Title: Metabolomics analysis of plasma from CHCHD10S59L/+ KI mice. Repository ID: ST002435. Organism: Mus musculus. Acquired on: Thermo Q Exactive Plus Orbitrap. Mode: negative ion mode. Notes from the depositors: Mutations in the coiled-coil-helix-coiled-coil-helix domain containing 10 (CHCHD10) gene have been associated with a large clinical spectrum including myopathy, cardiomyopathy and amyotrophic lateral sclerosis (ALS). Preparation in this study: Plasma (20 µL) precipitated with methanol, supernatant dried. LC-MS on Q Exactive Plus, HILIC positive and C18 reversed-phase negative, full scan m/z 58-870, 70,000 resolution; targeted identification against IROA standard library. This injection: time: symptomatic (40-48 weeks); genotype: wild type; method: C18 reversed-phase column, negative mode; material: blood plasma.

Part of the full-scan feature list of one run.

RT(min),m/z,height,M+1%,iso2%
1.38,117.918,4.1e5,-,-
1.38,290.692,1.8e5,-,-
1.39,662.100,3.5e5,-,-
1.39,135.970,3.4e5,-,-
1.40,740.295,2.7e5,-,-
1.40,622.133,2.7e5,-,-
1.40,633.094,1.6e5,-,-
1.41,483.111,4.1e5,-,-
1.41,217.016,2.6e5,-,-
1.41,184.985,2.2e5,-,-
1.41,129.018,7.7e5,-,-
1.41,343.827,2.1e5,-,-
1.42,415.964,2.4e5,-,-
1.42,58.302,1.8e5,-,-
1.42,135.030,2.0e5,-,-
1.43,112.011,5.8e5,-,-
1.43,291.211,4.3e5,-,-
1.43,417.964,1.8e5,-,-
1.44,691.059,1.1e6,-,-
1.44,661.097,1.0e6,-,-
1.44,351.057,4.2e5,-,-
1.44,100.932,2.2e5,-,-
1.44,505.093,1.8e5,-,-
1.45,697.001,1.7e5,-,-
1.45,215.032,1.6e5,-,-
1.45,329.040,7.6e5,-,-
1.45,445.981,2.2e5,-,-
1.45,78.958,2.1e5,-,-
1.45,580.142,1.6e5,-,-
1.45,85.028,3.8e5,-,-
1.45,88.039,2.3e5,-,-
1.46,68.994,8.1e5,-,-
1.46,447.959,3.9e5,-,-
1.46,674.041,3.0e5,-,-
1.46,225.061,2.1e5,-,-
1.46,416.963,2.1e5,-,-
1.46,101.023,7.4e5,-,-
1.46,538.084,3.2e5,-,-
1.46,157.061,3.2e5,-,-
1.46,692.062,3.0e5,-,-
1.46,478.017,1.7e5,-,-
1.46,185.948,1.5e5,-,-
1.47,71.012,6.7e5,-,-
1.47,145.036,3.1e5,-,-
1.47,692.006,2.8e5,-,-
1.47,165.040,2.0e5,-,-
1.48,90.026,6.1e5,-,-
1.48,648.088,3.7e5,-,-
1.48,137.891,3.3e5,-,-
1.48,289.938,3.1e5,-,-
1.48,348.061,2.3e5,-,-
1.48,650.089,1.8e5,-,-
1.48,91.027,1.8e5,-,-
1.48,239.077,1.7e5,-,-
1.48,184.954,8.5e5,-,-
1.48,261.073,2.3e5,-,-
1.49,181.069,2.4e5,-,-
1.49,78.971,2.0e5,-,-
1.49,348.999,6.5e5,-,-
1.49,118.926,3.9e5,-,-
1.49,333.004,2.8e5,-,-
1.50,647.086,9.3e5,-,-
1.50,111.019,4.4e5,-,-
1.50,379.972,1.9e5,-,-
1.50,700.061,1.7e5,-,-
1.50,351.998,8.8e5,-,-
1.50,234.081,4.4e5,-,-
1.50,87.044,2.1e5,-,-
1.50,649.085,5.9e5,-,-
1.50,458.110,5.3e5,33,-
1.50,216.070,4.0e5,-,-
1.50,699.998,3.5e5,-,-
1.50,411.983,2.4e5,-,-
1.51,698.000,6.3e5,-,-
1.51,175.072,6.1e5,-,-
1.51,630.992,2.5e5,32,-
1.51,348.007,2.0e5,-,-
1.52,443.921,6.4e5,-,-
1.52,329.031,3.7e5,-,-
1.52,587.083,1.7e5,-,-
1.52,158.900,1.6e5,-,-
1.52,174.828,5.3e5,-,-
1.52,701.996,3.0e5,35,-
1.52,374.979,1.7e5,-,-
1.53,116.034,5.5e5,-,-
1.53,118.926,4.6e5,-,-
1.53,231.062,2.2e5,-,-
1.53,216.853,2.0e5,-,-
1.53,699.003,1.9e5,-,-
1.53,195.837,2.6e5,-,-
1.53,155.009,1.8e5,-,-
1.54,358.994,1.8e5,-,-
1.54,497.920,1.8e5,-,-
1.54,452.923,1.8e5,-,-
1.54,171.833,1.8e5,-,-
1.55,193.839,6.2e5,-,-
1.55,99.924,6.5e5,-,-
1.55,286.993,2.4e5,-,-
1.55,401.954,1.6e5,-,-
1.56,331.996,3.2e5,-,-
1.56,191.842,5.0e5,-,-
1.56,160.841,2.2e5,-,-
1.57,133.050,2.0e5,-,-
1.57,714.010,1.7e5,-,-
1.58,145.013,7.1e5,8,-
1.58,255.060,1.9e5,-,-
1.58,176.825,1.7e5,-,-
1.59,199.072,2.6e5,-,-
1.59,218.817,2.5e5,-,-
1.59,460.923,8.1e5,-,-
1.59,114.933,7.4e5,-,-
1.59,229.047,7.4e5,11,-
1.59,191.056,2.1e5,-,-
1.59,352.014,2.1e5,-,-
1.60,321.967,2.0e5,-,-
1.61,381.006,2.9e5,25,-
1.61,283.995,2.2e5,-,-
1.61,367.011,8.9e5,-,-
1.61,323.029,7.3e5,15,-
1.61,115.003,4.7e5,-,-
1.61,311.884,1.9e5,-,-
1.62,272.958,4.8e5,-,-
1.62,220.814,3.0e5,-,-
1.62,61.987,2.7e5,-,-
1.62,286.882,1.9e5,-,-
1.62,241.793,1.7e5,-,-
1.62,130.039,1.5e5,-,-
1.63,277.771,1.6e5,-,-
1.63,219.077,3.1e5,13,-
1.63,244.963,1.7e5,-,-
1.63,196.022,2.0e5,-,-
1.63,118.932,1.6e5,-,-
1.64,371.001,5.3e5,-,-
1.64,130.050,1.8e5,-,-
1.64,99.924,5.5e5,-,-
1.65,130.086,6.4e5,-,-
1.65,227.960,6.6e5,-,-
1.65,292.926,1.9e5,-,-
1.65,348.019,1.9e5,-,-
1.66,155.865,2.5e5,-,-
1.66,278.018,1.6e5,-,-
1.66,73.028,8.2e5,-,-
1.66,254.982,5.7e5,-,-
1.66,216.944,4.8e5,-,-
1.66,358.047,2.7e5,-,-
1.66,196.028,1.7e5,-,-
1.66,287.958,1.7e5,-,-
1.66,331.072,1.6e5,-,-
1.67,153.868,4.2e5,-,-
1.67,351.016,2.1e5,-,-
1.67,347.031,1.9e5,-,-
1.67,368.010,9.1e5,-,-
1.67,261.942,6.2e5,9,-
1.67,275.010,4.9e5,-,-
1.67,326.972,1.7e5,-,-
1.67,290.929,1.6e5,-,-
1.67,99.007,3.7e5,-,-
1.67,321.016,1.6e5,-,-
1.68,243.881,4.2e5,-,-
1.68,251.913,2.4e5,-,-
1.68,279.858,8.7e5,5,32
1.68,99.925,5.1e5,-,-
1.69,277.861,8.8e5,-,-
1.69,160.061,2.3e5,-,-
1.70,185.056,4.4e5,8,-
1.70,233.947,3.0e5,-,-
1.71,201.802,7.0e5,-,-
1.71,78.958,1.8e5,-,-
1.71,114.933,7.1e5,-,-
1.71,193.815,3.7e5,-,-
1.71,259.817,2.4e5,-,-
1.73,257.819,6.8e5,-,-
1.73,118.926,4.2e5,-,-
1.73,162.838,4.2e5,-,-
1.73,160.841,4.6e5,-,-
1.74,124.890,1.9e5,-,-
1.74,123.901,2.3e5,-,-
1.75,119.034,5.1e5,-,-
1.75,215.886,2.6e5,-,-
1.75,235.072,2.6e5,15,-
1.75,125.872,2.3e5,-,-
1.76,255.822,6.4e5,-,-
1.76,179.841,1.8e5,-,-
1.76,118.926,3.9e5,-,-
1.76,295.005,1.9e5,-,-
1.77,161.849,2.9e5,-,-
1.77,122.893,6.0e5,-,-
1.77,178.017,5.6e5,-,-
1.78,356.007,3.1e5,-,-
1.78,356.112,2.8e5,-,-
1.78,99.925,4.7e5,-,-
1.78,188.056,3.3e5,-,-
1.79,163.846,3.1e5,-,-
1.79,227.894,2.6e5,-,-
1.80,362.051,9.3e5,-,-
1.80,352.854,5.9e5,-,-
1.80,261.851,4.1e5,15,-
1.80,290.089,2.1e5,-,-
1.81,157.862,5.1e5,-,-
1.81,118.926,3.8e5,-,-
